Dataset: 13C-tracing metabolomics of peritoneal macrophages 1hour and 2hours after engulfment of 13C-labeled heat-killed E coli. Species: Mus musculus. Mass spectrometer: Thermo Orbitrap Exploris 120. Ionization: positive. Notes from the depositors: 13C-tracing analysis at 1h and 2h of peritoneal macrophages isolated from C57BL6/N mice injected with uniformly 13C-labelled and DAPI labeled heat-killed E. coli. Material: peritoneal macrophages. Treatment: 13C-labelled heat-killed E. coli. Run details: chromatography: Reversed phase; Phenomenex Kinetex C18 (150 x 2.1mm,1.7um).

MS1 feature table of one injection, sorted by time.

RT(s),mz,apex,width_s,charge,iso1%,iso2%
53,288.203,1.2e5,9,-,-,-
53,310.059,6.5e4,15,-,-,-
53,186.131,6.1e4,52,-,-,-
53,100.510,5.6e5,10,-,-,-
53,269.088,4.8e5,10,-,-,-
53,128.951,1.9e5,52,-,-,-
53,126.972,9.6e4,52,-,-,-
54,169.977,1.1e5,53,-,-,-
54,89.008,7.5e4,21,-,-,-
54,85.084,7.5e4,39,-,-,-
54,100.014,1.0e5,56,-,-,-
54,264.101,8.0e4,10,-,-,-
54,237.090,9.7e4,9,-,-,-
54,291.070,2.3e5,6,1,13,-
55,111.020,1.0e6,8,-,-,-
55,115.964,1.2e5,48,-,-,-
55,283.263,1.1e5,62,-,-,-
55,307.044,6.3e4,5,-,-,-
56,170.488,7.0e4,9,-,-,-
56,119.086,2.2e5,37,-,-,-
56,119.528,5.7e4,15,-,-,-
56,239.103,3.8e5,8,1,13,-
56,118.086,3.1e5,12,-,-,-
57,111.020,9.3e5,1,-,-,-
57,121.065,1.5e5,62,-,-,-
57,89.507,1.2e6,5,-,-,-
57,110.020,6.1e5,4,-,-,-
57,100.510,5.7e5,37,-,-,-
57,403.233,5.0e5,60,-,-,-
57,70.013,2.9e5,10,-,-,-
57,293.089,6.1e4,5,-,-,-
57,207.080,2.1e5,10,-,-,-
57,91.505,1.1e5,56,-,-,-
57,278.117,8.8e4,9,-,-,-
57,266.148,5.8e4,5,-,-,-
58,307.187,5.7e4,2,-,-,-
58,133.099,9.4e4,2,-,-,-
58,80.050,7.3e4,12,-,-,-
58,179.128,8.6e4,4,-,-,-
59,110.020,6.6e5,2,-,-,-
